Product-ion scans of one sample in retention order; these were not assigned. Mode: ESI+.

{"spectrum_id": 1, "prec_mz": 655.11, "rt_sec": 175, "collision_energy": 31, "m_z": [645.16, 644.47, 632.11, 630.38, 623.37, 615.31, 614.57, 611.41, 595.54, 577.24, 560.32, 559.22, 552.72, 511.65, 483.88, 478.13, 315.28, 201.17], "int": [100, 75, 5, 7, 9, 5, 8, 5, 7, 8, 6, 10, 8, 14, 29, 10, 5, 5]}

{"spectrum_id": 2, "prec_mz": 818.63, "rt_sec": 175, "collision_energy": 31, "m_z": [804.84, 794.01, 793.32, 768.45, 764.05, 763.29, 756.32, 755.47, 736.35, 681.83, 644.64, 630.35, 577.31, 569.26, 560.30, 559.19, 542.14, 478.17], "int": [7, 25, 43, 100, 19, 8, 11, 28, 10, 21, 52, 8, 13, 7, 8, 17, 7, 11]}

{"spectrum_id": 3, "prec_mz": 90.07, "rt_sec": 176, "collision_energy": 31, "m_z": [90.10, 73.11, 72.11, 71.46, 62.20, 61.58, 60.69, 59.85, 57.12], "int": [8, 4, 100, 10, 35, 73, 13, 6, 3]}

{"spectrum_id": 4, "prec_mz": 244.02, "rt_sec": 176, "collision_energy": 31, "m_z": [226.89, 198.12], "int": [6, 100]}

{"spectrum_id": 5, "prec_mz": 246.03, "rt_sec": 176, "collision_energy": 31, "m_z": [228.91, 201.03, 200.01, 199.08], "int": [10, 6, 100, 9]}

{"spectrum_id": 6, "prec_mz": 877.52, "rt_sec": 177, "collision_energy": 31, "m_z": [863.16, 852.55, 840.95, 832.71, 830.95, 824.77, 792.45, 791.66, 783.36, 749.59, 726.98, 726.29, 699.46, 698.78, 693.31, 665.58, 649.30, 517.95], "int": [26, 26, 29, 54, 66, 40, 25, 77, 19, 21, 32, 100, 25, 18, 94, 30, 19, 51]}

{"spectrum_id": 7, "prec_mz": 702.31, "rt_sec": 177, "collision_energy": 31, "m_z": [693.33, 687.50, 684.77, 683.96, 682.94, 682.27, 678.47, 666.14, 665.42, 664.76, 661.51, 650.15, 649.39, 644.28, 641.71, 631.41, 599.83, 518.03], "int": [13, 13, 7, 21, 9, 25, 6, 72, 100, 51, 7, 6, 10, 10, 7, 9, 10, 13]}

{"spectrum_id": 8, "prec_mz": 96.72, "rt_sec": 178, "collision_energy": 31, "m_z": [79.08, 69.04, 55.14], "int": [100, 91, 54]}

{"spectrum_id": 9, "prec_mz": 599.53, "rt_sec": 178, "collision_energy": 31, "m_z": [590.42, 586.08, 573.62, 568.72, 566.13, 564.39, 563.09, 561.98, 546.27, 545.21, 538.44, 534.15, 493.29, 416.27, 359.20, 245.14, 244.27, 217.22], "int": [31, 23, 2, 100, 4, 3, 10, 5, 4, 3, 20, 7, 6, 5, 3, 16, 3, 6]}

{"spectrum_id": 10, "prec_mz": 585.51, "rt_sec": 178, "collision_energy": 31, "m_z": [568.73, 567.54, 544.91, 542.72, 540.64, 538.14, 536.82, 536.01, 522.86, 520.35, 519.02, 517.99, 494.21, 466.55, 444.92, 444.15, 433.56, 345.68], "int": [8, 13, 28, 11, 16, 41, 15, 14, 9, 27, 22, 100, 10, 20, 9, 33, 14, 22]}

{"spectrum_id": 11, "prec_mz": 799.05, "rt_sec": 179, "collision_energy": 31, "m_z": [787.39, 786.69, 761.44, 760.52, 754.86, 754.24, 752.91, 747.15, 739.28, 717.41, 711.79, 691.30, 675.35, 674.25, 673.30, 563.15, 550.07, 546.20], "int": [100, 52, 16, 32, 23, 26, 42, 24, 30, 77, 30, 24, 20, 27, 23, 25, 27, 19]}

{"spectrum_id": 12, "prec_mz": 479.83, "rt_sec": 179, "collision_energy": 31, "m_z": [469.34, 458.77, 454.43, 449.19, 427.64, 426.82, 422.61, 416.26, 346.30, 337.86, 336.89, 332.15, 328.61, 282.16, 268.15, 259.46, 245.08, 217.22], "int": [11, 8, 8, 5, 7, 100, 4, 11, 65, 14, 3, 4, 4, 4, 9, 4, 7, 3]}

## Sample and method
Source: Rattus norvegicus
Mass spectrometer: Thermo Q Exactive Orbitrap
Material: brain tissue
Method: positive mode, reversed phase C18-PFP
This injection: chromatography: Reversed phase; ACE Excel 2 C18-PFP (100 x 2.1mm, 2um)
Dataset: Cocaine administration and withdrawal
Accession: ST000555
